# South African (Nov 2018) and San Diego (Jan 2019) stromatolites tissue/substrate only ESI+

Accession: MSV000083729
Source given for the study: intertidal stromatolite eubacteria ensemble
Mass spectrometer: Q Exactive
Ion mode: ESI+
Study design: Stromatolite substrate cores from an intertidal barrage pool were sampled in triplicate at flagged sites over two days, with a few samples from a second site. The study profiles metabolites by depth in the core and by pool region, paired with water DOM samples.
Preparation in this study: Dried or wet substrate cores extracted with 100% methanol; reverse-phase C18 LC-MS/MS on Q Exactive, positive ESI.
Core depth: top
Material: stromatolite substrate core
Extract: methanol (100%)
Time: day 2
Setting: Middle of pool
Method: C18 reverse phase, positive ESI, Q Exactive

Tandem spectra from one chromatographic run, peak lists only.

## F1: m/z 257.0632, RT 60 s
75.074 3
94.987 4
120.940 6
140.068 65
141.041 4
143.956 19
155.031 6
161.967 9
237.080 3
239.053 6
257.063 100

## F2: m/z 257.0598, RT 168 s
132.996 2
140.068 75
151.007 5
152.015 3
169.017 13
187.028 6
193.017 6
197.107 2
211.028 100
229.038 54
234.044 14
239.118 4
252.056 3

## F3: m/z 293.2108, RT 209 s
79.054 19
81.070 42
91.054 22
93.070 24
95.086 27
105.070 22
107.086 48
109.101 17
119.086 24
121.101 20
131.085 19
133.101 29
145.101 18
147.116 14
149.096 16
159.117 15
257.190 17
275.200 100

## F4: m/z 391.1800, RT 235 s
91.867 3
149.023 71
167.034 6
223.062 4
225.081 4
235.063 3
247.100 4
261.080 28
263.096 15
265.113 5
275.094 18
279.090 13
281.105 4
293.105 9
355.157 6
359.071 9
373.168 8
391.178 100

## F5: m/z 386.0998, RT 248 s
90.917 3
355.081 100
356.089 43
386.100 40

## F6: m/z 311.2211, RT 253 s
79.054 22
81.070 32
93.070 22
95.086 33
97.101 25
107.085 42
109.101 96
121.101 31
125.096 28
131.085 21
133.101 22
145.101 22
147.116 19
209.117 32
237.111 25
275.201 100
293.211 50
311.219 87

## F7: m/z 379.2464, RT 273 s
125.904 3
163.972 3
361.234 50
379.245 100

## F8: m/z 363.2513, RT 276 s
90.977 26
115.094 3
158.964 12
299.154 9
363.251 100

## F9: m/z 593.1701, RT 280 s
121.028 25
147.044 6
385.134 14
387.112 10
411.113 7
412.121 6
415.107 77
447.134 10
477.159 40
478.170 17
487.139 6
488.151 6
505.154 44
506.162 22
533.148 59
546.159 9
561.141 28
593.170 100

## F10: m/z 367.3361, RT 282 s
81.070 3
83.086 3
95.085 2
97.076 3
114.103 22
115.087 4
121.101 4
135.117 3
219.211 3
237.222 3
266.248 3
307.311 16
308.295 100
350.317 26

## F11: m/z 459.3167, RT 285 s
177.061 48
219.072 17
226.762 3
459.317 100

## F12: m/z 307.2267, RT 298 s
81.070 11
91.054 3
93.070 4
95.085 9
97.065 4
107.085 4
109.065 38
119.085 5
121.100 4
123.080 3
133.100 3
149.095 3
165.127 22
173.132 5
233.153 3
251.164 23
289.216 20
307.225 100

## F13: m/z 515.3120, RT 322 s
118.024 3
120.003 40
144.003 9
162.014 5
410.266 10
428.275 100
515.316 92

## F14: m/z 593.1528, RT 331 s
517.153 5
518.161 3
529.155 7
545.150 15
546.157 100
547.165 16

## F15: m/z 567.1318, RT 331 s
173.030 6
189.936 3
191.040 30
200.152 4
215.040 7
220.230 3
233.052 3
258.955 4
499.311 100
507.269 5
527.923 4
567.132 82

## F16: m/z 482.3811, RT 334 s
379.318 31
395.313 100
482.381 35

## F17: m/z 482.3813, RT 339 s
346.239 5
379.318 29
395.313 100
482.381 28

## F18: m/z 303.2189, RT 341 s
105.986 2
119.085 3
120.081 4
132.081 2
162.127 8
188.143 100
274.180 59
303.219 51

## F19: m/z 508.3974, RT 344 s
405.333 33
421.328 100
508.397 42

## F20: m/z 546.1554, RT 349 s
400.123 3
425.128 4
489.158 7
490.166 7
501.154 5
517.151 15
518.160 19
529.151 6
546.156 100

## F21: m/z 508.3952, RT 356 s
104.078 3
225.099 3
272.060 3
293.780 3
317.063 3
384.194 3
405.334 24
421.272 5
421.329 100
456.861 3
467.162 3
508.398 26

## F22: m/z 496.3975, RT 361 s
91.867 4
93.114 2
139.099 3
304.263 3
393.334 25
409.329 100
496.398 37

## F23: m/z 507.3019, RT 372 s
97.028 100
104.968 4
138.974 2
164.989 5
176.988 2
195.000 24
218.999 3
237.011 15
507.302 76

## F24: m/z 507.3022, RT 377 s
97.028 100
104.968 4
122.978 2
138.973 2
164.989 5
194.999 24
219.000 3
237.010 14
507.302 82

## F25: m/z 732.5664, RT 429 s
86.096 11
125.000 3
184.073 100
645.506 13
658.535 4
732.575 8

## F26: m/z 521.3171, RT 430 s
83.049 5
91.867 5
97.028 2
104.967 3
111.044 100
136.995 3
184.830 3
194.999 16
251.026 14
389.449 3
521.318 56

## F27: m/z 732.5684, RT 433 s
86.096 8
125.000 3
184.073 100
445.107 2
563.499 2
645.507 20
658.536 5
732.572 13

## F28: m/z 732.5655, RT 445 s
86.097 10
91.867 4
124.999 7
140.068 17
182.107 2
184.073 100
267.231 2
305.119 3
460.561 2
471.851 2
645.506 23
658.530 6
701.177 2

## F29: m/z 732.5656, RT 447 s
86.096 12
93.070 2
125.000 5
140.068 4
184.073 100
391.280 2
410.902 2
645.504 17

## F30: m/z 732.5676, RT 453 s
86.096 11
125.000 4
184.073 100
645.505 31
658.536 6
732.575 21

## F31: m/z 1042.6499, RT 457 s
81.070 6
95.086 4
139.942 2
244.227 7
254.285 3
255.865 3
266.284 21
284.294 21
408.833 3
492.475 6
510.487 100
528.498 43
837.393 3
981.324 3
997.121 4

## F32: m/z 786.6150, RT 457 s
86.096 10
91.866 5
125.000 4
128.902 3
158.939 3
184.073 100
262.798 4
274.267 4
699.554 46
701.043 4
712.582 10
786.618 26

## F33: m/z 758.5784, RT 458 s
86.096 13
91.867 4
125.000 5
184.073 100
603.527 3
671.521 12
758.587 9

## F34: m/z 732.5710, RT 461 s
86.096 11
91.868 3
95.085 2
113.060 3
125.000 4
140.068 2
184.073 100
391.281 2
644.558 2
645.503 20
658.541 4
732.579 14

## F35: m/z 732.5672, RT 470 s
86.096 11
91.867 4
125.000 6
184.073 100
645.506 25
658.538 2
732.573 12

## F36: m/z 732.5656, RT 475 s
86.097 11
125.000 4
184.073 100
645.505 24
658.530 5
732.574 12

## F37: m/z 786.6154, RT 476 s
86.096 10
97.084 2
125.000 4
148.859 2
184.073 100
334.270 2
356.336 2
359.696 3
699.553 30
712.577 5
727.617 2
786.619 26

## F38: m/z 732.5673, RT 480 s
81.070 2
86.097 12
91.867 4
95.086 3
125.000 4
184.073 100
411.807 2
454.151 2
641.645 3
645.508 27
658.537 6
732.577 16

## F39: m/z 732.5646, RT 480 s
86.096 9
125.000 5
184.073 100
645.506 25
658.537 5
732.574 15

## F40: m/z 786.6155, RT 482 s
76.073 3
85.029 3
86.097 11
124.999 5
184.073 100
185.136 3
330.357 3
424.444 3
459.458 3
699.551 40
712.584 9
772.701 4
786.625 26

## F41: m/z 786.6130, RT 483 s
86.097 7
125.000 5
184.073 100
210.045 3
417.300 4
699.555 41
712.582 6
786.622 27

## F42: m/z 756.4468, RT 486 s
91.866 2
116.034 1
184.073 2
198.963 1
205.121 3
246.091 2
335.184 2
371.257 2
444.254 12
594.358 9
626.385 10
756.447 100

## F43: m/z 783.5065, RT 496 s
130.081 3
180.087 5
182.937 4
184.073 10
199.933 3
202.069 4
309.784 3
349.247 6
453.292 12
493.290 6
510.292 4
511.302 16
778.199 4
783.513 100

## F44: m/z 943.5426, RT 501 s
86.049 6
499.197 49
543.194 6
560.186 9
632.247 100
647.235 20
674.143 8
674.247 7

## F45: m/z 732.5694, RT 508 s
79.891 3
86.096 11
96.045 4
184.073 100
206.243 4
210.888 3
376.069 4
591.527 4
645.505 47
658.533 8
678.450 3
732.577 28

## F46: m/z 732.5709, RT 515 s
86.097 9
91.867 15
95.085 5
125.000 6
135.117 5
184.073 100
311.999 4
344.818 5
645.508 57
658.541 11
732.574 39

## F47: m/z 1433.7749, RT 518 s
91.868 2
174.915 2
188.068 6
202.966 3
311.136 9
397.173 13
481.305 3
509.297 5
510.250 5
527.258 2
567.346 3
644.669 3
657.324 6
658.323 4
689.116 3
827.492 77
828.495 100
976.177 3

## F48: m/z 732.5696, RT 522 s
86.096 11
89.104 2
91.867 6
113.060 3
125.000 4
184.073 100
264.045 3
456.179 3
456.235 3
459.161 3
499.044 3
645.505 41
658.536 5
732.568 22

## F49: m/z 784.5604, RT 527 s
86.097 6
184.074 47
204.985 6
306.092 5
306.363 5
529.852 5
608.522 49
697.539 43
710.571 9
784.549 100

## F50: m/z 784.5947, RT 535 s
86.097 8
125.000 6
184.073 100
184.936 2
194.842 2
534.483 2
697.536 20
710.568 4
784.602 17

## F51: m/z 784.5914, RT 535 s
86.097 10
91.864 2
91.869 2
125.000 4
184.073 100
697.537 23
704.615 2
710.570 5
784.601 15

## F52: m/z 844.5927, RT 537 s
184.072 8
347.220 43
408.762 6
458.981 7
699.517 8
723.516 100
727.508 16
757.525 14
793.533 6
844.588 13

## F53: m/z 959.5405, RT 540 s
91.868 8
443.204 5
444.214 28
507.224 7
535.220 6
545.205 5
563.211 6
575.207 6
576.206 11
579.208 9
589.190 32
607.203 70
621.220 21
639.130 7
639.230 100
648.230 7
649.228 14
681.240 30

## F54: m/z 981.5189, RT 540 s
91.865 8
91.870 5
115.846 4
269.288 4
303.166 4
545.203 6
561.195 5
567.186 100
585.194 7
589.191 21
611.176 7
621.216 9
629.185 11
643.197 7
661.207 11
671.195 62
703.220 31
745.093 5

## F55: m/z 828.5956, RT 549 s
85.029 3
113.059 4
347.219 36
459.272 4
587.430 7
685.501 2
725.532 3
741.527 100
769.523 4
828.591 13

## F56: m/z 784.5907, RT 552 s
86.096 11
125.000 6
184.073 100
697.534 14
710.568 3
784.599 8

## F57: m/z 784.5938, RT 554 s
86.096 9
91.867 2
125.000 5
184.073 100
697.537 20
710.563 2
784.601 13

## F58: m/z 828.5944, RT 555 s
91.865 9
308.037 5
347.219 23
388.236 5
587.424 7
741.401 4
741.526 100
828.592 21

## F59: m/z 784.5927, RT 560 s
86.097 11
91.867 2
125.000 5
184.073 100
417.295 2
697.537 19
784.601 11

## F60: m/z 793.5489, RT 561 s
184.073 11
274.794 6
369.075 6
524.941 6
557.502 6
664.510 13
793.551 100

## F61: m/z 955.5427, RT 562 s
91.865 2
513.177 54
523.157 39
550.182 2
551.191 4
555.187 100
567.190 3
572.191 42
573.195 6
595.182 4
609.199 5
627.208 80
645.219 37
677.245 7
955.532 2

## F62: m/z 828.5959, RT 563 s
91.075 4
91.866 9
108.143 5
112.994 6
124.990 5
155.082 5
155.175 5
184.073 7
274.043 5
329.208 11
425.935 5
459.270 6
466.740 6
647.673 6
725.528 9
741.528 100
828.597 39

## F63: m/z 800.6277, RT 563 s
80.058 5
86.097 5
91.869 6
113.060 7
125.001 6
140.068 18
184.073 62
417.298 14
431.313 6
679.528 28
713.570 100
726.598 20
783.472 6
800.636 76

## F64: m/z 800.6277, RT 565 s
86.096 5
113.060 5
124.840 4
124.999 4
140.068 18
184.073 45
415.281 7
417.298 10
679.529 26
713.569 100
726.599 12
800.635 47

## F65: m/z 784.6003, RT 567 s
86.096 10
113.060 2
125.000 5
184.073 100
415.282 3
417.296 3
697.537 34
710.568 5
784.606 22

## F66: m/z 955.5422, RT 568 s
91.868 6
239.813 3
435.163 4
513.176 94
513.253 5
522.191 6
523.155 35
551.193 10
555.188 93
567.188 7
572.190 70
573.195 7
595.182 7
609.201 12
627.209 100
645.118 6
645.219 80
677.245 31

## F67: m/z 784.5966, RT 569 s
86.096 11
113.060 2
125.000 5
184.073 100
417.298 3
697.538 28
710.565 6
784.605 17

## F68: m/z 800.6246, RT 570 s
86.096 7
113.059 5
125.000 5
140.068 37
157.829 4
184.073 61
230.918 4
296.009 4
415.284 12
417.296 11
448.948 4
679.527 46
697.553 5
713.568 100
726.597 15
800.631 76

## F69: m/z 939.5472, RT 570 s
184.921 4
291.222 3
356.438 3
363.253 3
497.181 22
556.196 100
569.204 8
629.225 76
679.871 4

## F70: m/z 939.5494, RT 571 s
91.865 3
496.175 2
497.182 14
524.169 3
556.195 100
569.201 5
597.213 3
629.224 71

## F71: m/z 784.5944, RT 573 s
86.096 11
113.060 3
125.000 6
184.073 100
415.280 2
417.296 3
697.536 32
710.564 8
784.604 19

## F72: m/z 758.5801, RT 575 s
81.070 3
86.097 6
123.999 3
125.000 8
184.073 100
258.243 5
292.299 4
310.309 4
455.371 4
550.518 18
564.538 8
568.530 6
671.521 20
715.260 4
758.588 15

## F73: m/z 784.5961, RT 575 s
86.096 12
91.866 3
113.060 2
125.000 6
184.073 100
417.298 3
697.537 33
710.569 6
740.615 2
784.600 22

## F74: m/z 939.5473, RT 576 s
497.182 14
524.162 2
556.195 100
569.203 7
597.200 2
629.224 69
